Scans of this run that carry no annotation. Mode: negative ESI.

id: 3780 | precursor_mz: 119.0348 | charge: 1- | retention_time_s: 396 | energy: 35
   Ion m/z          I
    59.014        100
$$$$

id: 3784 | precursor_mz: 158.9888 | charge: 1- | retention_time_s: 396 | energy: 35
   Ion m/z          I
    59.014        100
    60.017          3
    61.018          6
$$$$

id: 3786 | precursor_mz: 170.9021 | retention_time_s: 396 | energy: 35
   Ion m/z          I
    71.055          4
    78.959        100
    96.969         42
$$$$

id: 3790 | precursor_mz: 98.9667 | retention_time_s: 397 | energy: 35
   Ion m/z          I
    59.013         32
    60.993        100
    80.963         29
    83.981         12
$$$$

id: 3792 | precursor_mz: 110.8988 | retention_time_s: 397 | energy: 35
   Ion m/z          I
    75.087        100
    79.426         91
    88.714         82
   106.337         90
$$$$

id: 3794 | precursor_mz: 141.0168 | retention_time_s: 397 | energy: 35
   Ion m/z          I
    59.014        100
    78.918          2
$$$$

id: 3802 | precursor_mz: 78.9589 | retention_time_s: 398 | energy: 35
   Ion m/z          I
    67.526          8
    78.959        100
$$$$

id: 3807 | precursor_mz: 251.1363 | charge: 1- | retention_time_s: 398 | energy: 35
   Ion m/z          I
    51.898         75
    62.036         89
    64.697         91
    97.317         85
   124.536         87
   151.581         87
   155.588        100
   157.947         86
$$$$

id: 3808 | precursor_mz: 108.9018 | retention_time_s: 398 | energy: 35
   Ion m/z          I
    51.211         93
    54.837         81
    57.984        100
    67.610         88
   107.189         87
$$$$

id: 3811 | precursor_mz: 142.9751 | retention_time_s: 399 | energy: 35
   Ion m/z          I
    59.014        100
    78.959          2
    80.916          6
    96.969          3
$$$$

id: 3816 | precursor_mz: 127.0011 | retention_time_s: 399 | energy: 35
   Ion m/z          I
    59.014        100
    60.050         10
    61.995         10
    94.942         10
$$$$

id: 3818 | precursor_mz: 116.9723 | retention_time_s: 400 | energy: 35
   Ion m/z          I
    59.013        100
    72.969         26
    73.029         94
    99.925         77
$$$$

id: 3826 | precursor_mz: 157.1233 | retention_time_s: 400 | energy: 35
   Ion m/z          I
    59.014        100
$$$$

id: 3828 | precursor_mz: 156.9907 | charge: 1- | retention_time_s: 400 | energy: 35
   Ion m/z          I
    59.014        100
$$$$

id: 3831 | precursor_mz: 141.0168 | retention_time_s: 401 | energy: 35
   Ion m/z          I
    59.014        100
$$$$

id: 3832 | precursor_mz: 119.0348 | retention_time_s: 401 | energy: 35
   Ion m/z          I
    59.014        100
$$$$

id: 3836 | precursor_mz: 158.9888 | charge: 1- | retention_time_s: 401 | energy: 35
   Ion m/z          I
    59.014        100
    60.017          4
    61.018          5
$$$$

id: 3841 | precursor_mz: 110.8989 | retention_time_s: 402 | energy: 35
   Ion m/z          I
    56.518         80
    69.148        100
    91.280         84
$$$$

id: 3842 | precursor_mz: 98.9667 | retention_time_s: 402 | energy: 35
   Ion m/z          I
    52.775         13
    55.824         16
    59.013         29
    60.993        100
    67.856         12
    72.232         14
    96.120         14
$$$$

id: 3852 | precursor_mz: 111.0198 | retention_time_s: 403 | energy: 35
   Ion m/z          I
    53.113         27
    53.141         33
    57.391         27
    64.820         34
    74.164         28
    76.015         30
   111.019        100
$$$$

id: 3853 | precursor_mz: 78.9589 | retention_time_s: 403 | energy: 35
   Ion m/z          I
    51.011         12
    51.080         13
    68.601         14
    78.959        100
$$$$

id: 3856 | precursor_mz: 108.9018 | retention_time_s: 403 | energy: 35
   Ion m/z          I
    55.376         94
    57.789         84
    58.773         89
    62.005         94
    66.711         97
    81.627        100
    88.008         98
$$$$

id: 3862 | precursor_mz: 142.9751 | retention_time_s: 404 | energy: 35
   Ion m/z          I
    59.014        100
    60.017          3
    80.916          4
   129.977          2
$$$$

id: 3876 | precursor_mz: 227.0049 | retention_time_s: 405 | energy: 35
   Ion m/z          I
    59.014        100
    71.990          9
   166.983         26
   193.028         11
$$$$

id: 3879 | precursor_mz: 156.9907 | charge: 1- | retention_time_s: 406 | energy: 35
   Ion m/z          I
    59.014        100
$$$$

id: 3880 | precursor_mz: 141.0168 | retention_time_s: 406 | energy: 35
   Ion m/z          I
    59.014        100
$$$$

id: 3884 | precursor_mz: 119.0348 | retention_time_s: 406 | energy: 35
   Ion m/z          I
    59.014        100
$$$$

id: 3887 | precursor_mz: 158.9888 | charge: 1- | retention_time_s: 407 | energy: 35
   Ion m/z          I
    59.014        100
    60.993          2
    61.018          7
$$$$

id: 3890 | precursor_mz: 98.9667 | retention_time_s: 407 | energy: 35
   Ion m/z          I
    50.914         18
    59.013         36
    60.993        100
    80.963         18
$$$$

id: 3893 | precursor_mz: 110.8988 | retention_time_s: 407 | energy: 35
   Ion m/z          I
    56.988        100
    60.347         87
    82.836         77
    85.839         78
    85.993         77
    92.340        100
    93.231         92
$$$$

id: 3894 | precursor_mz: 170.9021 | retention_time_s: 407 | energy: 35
   Ion m/z          I
    59.014         10
    78.959        100
    96.969         55
   108.082         10
   139.908          8
$$$$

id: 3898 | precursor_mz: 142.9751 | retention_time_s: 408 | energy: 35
   Ion m/z          I
    59.014        100
    80.916          3
$$$$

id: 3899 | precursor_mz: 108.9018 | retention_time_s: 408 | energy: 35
   Ion m/z          I
    50.359         80
    57.053         80
    62.579         93
    86.498        100
$$$$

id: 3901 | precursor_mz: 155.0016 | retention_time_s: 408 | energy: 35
   Ion m/z          I
    59.014        100
    76.970          2
    78.959          5
$$$$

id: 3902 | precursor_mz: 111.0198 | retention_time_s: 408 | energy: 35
   Ion m/z          I
    56.338         28
    67.605         26
    87.834         26
   111.019        100
$$$$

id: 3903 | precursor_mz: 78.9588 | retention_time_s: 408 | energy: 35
   Ion m/z          I
    61.699         18
    78.959        100
$$$$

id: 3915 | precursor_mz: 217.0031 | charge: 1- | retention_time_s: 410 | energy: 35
   Ion m/z          I
    57.299          9
    59.013        100
    61.464          9
    61.483         10
    63.112          8
    71.545          8
    72.729          9
    75.017          8
    80.473          9
    83.767          8
    92.508          9
   173.554         22
   174.992         23
$$$$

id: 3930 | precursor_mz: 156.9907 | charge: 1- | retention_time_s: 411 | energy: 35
   Ion m/z          I
    59.014        100
$$$$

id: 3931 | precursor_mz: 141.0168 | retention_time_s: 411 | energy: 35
   Ion m/z          I
    59.014        100
$$$$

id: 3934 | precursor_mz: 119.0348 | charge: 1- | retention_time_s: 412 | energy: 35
   Ion m/z          I
    59.014        100
$$$$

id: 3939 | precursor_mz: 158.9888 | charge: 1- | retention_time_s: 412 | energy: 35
   Ion m/z          I
    59.013        100
    60.017          3
    60.993          2
    61.018          6
$$$$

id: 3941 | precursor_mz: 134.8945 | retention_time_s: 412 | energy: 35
   Ion m/z          I
    59.013         45
    86.050         19
    99.925         47
   134.894        100
$$$$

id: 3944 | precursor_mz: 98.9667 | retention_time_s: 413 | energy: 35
   Ion m/z          I
    52.977         16
    56.901         16
    59.013         43
    60.993        100
$$$$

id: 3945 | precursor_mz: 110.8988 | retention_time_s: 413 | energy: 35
   Ion m/z          I
    64.198         81
    65.048         79
    85.165        100
    85.285         89
$$$$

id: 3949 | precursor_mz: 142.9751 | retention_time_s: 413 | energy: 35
   Ion m/z          I
    59.014        100
    80.916          3
$$$$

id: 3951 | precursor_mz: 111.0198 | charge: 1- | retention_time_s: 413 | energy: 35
   Ion m/z          I
    55.090         53
    56.459         58
    58.433         54
    77.081         49
    87.127         53
   111.019        100
$$$$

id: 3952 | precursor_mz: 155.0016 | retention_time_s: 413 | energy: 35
   Ion m/z          I
    59.014        100
    78.959          3
$$$$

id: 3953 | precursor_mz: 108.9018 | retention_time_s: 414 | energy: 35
   Ion m/z          I
    51.012         84
    65.993         94
    82.087         92
    83.035        100
    85.925         89
    85.962         99
   105.947         90
$$$$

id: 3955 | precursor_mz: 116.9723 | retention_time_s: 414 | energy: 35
   Ion m/z          I
    59.013         79
    73.029        100
    93.002         26
    94.997         27
    99.925         60
   114.900         26
$$$$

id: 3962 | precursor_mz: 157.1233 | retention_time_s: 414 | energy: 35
   Ion m/z          I
    59.014        100
$$$$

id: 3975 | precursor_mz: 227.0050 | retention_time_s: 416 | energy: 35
   Ion m/z          I
    59.014        100
    76.075          9
   100.919         10
   166.983         33
$$$$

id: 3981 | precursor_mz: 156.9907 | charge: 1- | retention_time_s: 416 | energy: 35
   Ion m/z          I
    59.014        100
$$$$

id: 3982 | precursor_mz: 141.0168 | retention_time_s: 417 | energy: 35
   Ion m/z          I
    59.014        100
$$$$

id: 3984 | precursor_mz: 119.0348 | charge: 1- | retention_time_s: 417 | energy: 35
   Ion m/z          I
    59.014        100
$$$$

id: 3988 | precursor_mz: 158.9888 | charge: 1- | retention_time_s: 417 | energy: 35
   Ion m/z          I
    59.014        100
    60.017          3
    61.018          4
$$$$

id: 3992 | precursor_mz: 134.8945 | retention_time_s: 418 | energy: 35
   Ion m/z          I
    50.949         13
    52.067         16
    59.013         49
    82.086         15
    99.925         51
   107.093         17
   117.996         15
   134.894        100
$$$$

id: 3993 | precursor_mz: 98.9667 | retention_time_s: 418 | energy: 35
   Ion m/z          I
    59.013         36
    60.993        100
    75.903         19
    82.077         16
$$$$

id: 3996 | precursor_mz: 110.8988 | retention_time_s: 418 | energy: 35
   Ion m/z          I
    51.077         77
    65.956         84
    69.043        100
$$$$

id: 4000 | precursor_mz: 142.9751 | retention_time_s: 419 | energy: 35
   Ion m/z          I
    59.014        100
    60.017          3
    61.018          2
    80.916          4
$$$$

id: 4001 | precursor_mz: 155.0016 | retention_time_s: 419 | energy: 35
   Ion m/z          I
    59.014        100
    76.970          3
    78.959          3
$$$$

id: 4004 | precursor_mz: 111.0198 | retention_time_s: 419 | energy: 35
   Ion m/z          I
    54.865         31
    56.284         30
    60.798         28
    63.639         27
    64.802         25
    80.129         32
    92.588         30
    92.823         32
   102.605         30
   104.285         25
   105.541         27
   111.019        100
$$$$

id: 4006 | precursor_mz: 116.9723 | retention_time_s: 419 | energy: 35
   Ion m/z          I
    59.013         99
    73.029        100
    85.924         29
    99.925         75
$$$$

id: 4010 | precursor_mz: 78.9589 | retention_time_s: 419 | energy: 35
   Ion m/z          I
    56.461         32
    57.088         32
    77.312         32
    78.959        100
$$$$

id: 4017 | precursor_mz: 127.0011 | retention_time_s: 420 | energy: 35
   Ion m/z          I
    51.155          7
    53.325          8
    59.014        100
    64.591          7
    69.230          7
    84.172          7
   101.013          8
   109.959          7
   112.779          7
   113.326          8
   115.416          8
   117.410          7
   118.422          8
   124.208          7
$$$$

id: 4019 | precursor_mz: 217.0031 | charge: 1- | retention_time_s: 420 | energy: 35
   Ion m/z          I
    59.014        100
    76.530          9
   132.277          8
   174.992         23
   203.288          9
$$$$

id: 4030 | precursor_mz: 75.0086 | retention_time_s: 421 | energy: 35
   Ion m/z          I
    50.034         42
    54.538         37
    55.568         43
    60.926         40
    64.669         56
    66.711         45
    68.397         54
    69.400         42
    72.376         45
    75.008        100
$$$$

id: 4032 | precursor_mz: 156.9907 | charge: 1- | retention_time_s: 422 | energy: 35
   Ion m/z          I
    59.014        100
$$$$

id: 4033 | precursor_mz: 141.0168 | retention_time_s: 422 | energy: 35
   Ion m/z          I
    59.014        100
$$$$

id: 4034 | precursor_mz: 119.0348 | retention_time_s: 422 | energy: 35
   Ion m/z          I
    59.014        100
$$$$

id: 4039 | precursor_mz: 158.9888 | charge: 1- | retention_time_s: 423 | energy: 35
   Ion m/z          I
    59.014        100
    60.017          3
    61.018          5
$$$$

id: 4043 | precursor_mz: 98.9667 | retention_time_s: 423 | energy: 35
   Ion m/z          I
    50.982         19
    59.013         35
    60.993        100
$$$$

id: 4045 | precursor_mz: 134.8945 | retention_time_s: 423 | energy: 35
   Ion m/z          I
    59.013        100
    62.893         27
    63.041         28
   120.020         27
   134.894         51
$$$$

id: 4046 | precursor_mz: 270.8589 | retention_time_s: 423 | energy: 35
   Ion m/z          I
    59.013        100
    83.905         61
   104.971         53
   107.997         64
$$$$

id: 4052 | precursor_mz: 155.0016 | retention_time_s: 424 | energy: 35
   Ion m/z          I
    59.014        100
    76.969          2
$$$$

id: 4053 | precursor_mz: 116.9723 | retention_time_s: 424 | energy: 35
   Ion m/z          I
    59.013         71
    73.029        100
    75.009         44
    80.084         32
    99.925         44
$$$$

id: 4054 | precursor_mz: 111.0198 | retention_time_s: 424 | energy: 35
   Ion m/z          I
    54.975         36
    59.057         38
    97.111         42
   100.885         40
   111.020        100
$$$$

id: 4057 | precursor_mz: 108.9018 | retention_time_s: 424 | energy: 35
   Ion m/z          I
    57.017         84
    61.934         91
    63.033         81
    65.932         76
    69.026        100
    88.869         86
$$$$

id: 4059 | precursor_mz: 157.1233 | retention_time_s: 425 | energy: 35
   Ion m/z          I
    59.014        100
$$$$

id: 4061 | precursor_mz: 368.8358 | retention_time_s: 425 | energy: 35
   Ion m/z          I
    51.042         54
    59.013         87
   132.946        100
   147.024         56
   148.988         50
   267.087         55
$$$$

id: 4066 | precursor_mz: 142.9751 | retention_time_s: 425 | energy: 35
   Ion m/z          I
    59.014        100
$$$$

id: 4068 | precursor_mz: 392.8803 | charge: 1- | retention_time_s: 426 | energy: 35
   Ion m/z          I
    59.014        100
    98.861          3
   141.016          3
   145.987          3
   156.990         29
   223.151          2
   292.752          3
$$$$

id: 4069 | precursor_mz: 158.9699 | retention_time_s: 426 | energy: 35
   Ion m/z          I
    59.014        100
    60.017          4
    61.018          5
$$$$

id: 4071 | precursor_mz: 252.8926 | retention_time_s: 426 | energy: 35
   Ion m/z          I
    59.014        100
    67.943         14
    93.018         14
   129.113         13
   204.153         13
   205.196         14
   244.837         13
$$$$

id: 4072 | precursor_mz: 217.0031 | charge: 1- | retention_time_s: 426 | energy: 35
   Ion m/z          I
    56.081         13
    59.014        100
   116.906         14
   174.992         24
$$$$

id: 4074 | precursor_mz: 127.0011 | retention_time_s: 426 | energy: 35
   Ion m/z          I
    50.431         14
    57.149         16
    57.788         15
    59.014        100
    79.711         16
    84.693         15
    85.096         14
    90.193         15
   125.001         18
$$$$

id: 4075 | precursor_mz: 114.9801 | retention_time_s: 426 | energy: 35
   Ion m/z          I
    53.280         66
    54.522         77
    58.125         70
    59.013         97
    59.793         72
    62.371         67
    62.754         65
    71.050        100
    71.453         67
    77.526         82
    79.821         78
    81.910         69
$$$$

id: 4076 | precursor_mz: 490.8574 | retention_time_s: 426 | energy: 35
   Ion m/z          I
    59.014        100
    68.071          3
   129.093          4
   155.007          4
   156.990         65
   294.903         37
   394.768          4
$$$$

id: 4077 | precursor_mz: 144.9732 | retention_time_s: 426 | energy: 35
   Ion m/z          I
    55.204          2
    59.014        100
    60.017          3
    61.018          5
   102.314          2
$$$$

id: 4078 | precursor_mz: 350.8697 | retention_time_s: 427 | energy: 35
   Ion m/z          I
    59.014        100
    67.958         12
   156.990         32
   170.030         15
   253.217         16
   312.852         15
   318.658         16
$$$$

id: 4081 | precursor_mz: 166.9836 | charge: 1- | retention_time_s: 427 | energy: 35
   Ion m/z          I
    63.071         53
   148.973         87
   149.944         61
   150.002         85
   150.011         61
   166.983        100
$$$$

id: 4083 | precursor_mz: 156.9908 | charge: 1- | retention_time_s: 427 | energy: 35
   Ion m/z          I
    59.014        100
$$$$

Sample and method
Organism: Vibrio cholerae
Mass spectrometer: Thermo Fusion Orbitrap
Method: hilic neg
Strain: N16961 background
Material: bacterial cells
Run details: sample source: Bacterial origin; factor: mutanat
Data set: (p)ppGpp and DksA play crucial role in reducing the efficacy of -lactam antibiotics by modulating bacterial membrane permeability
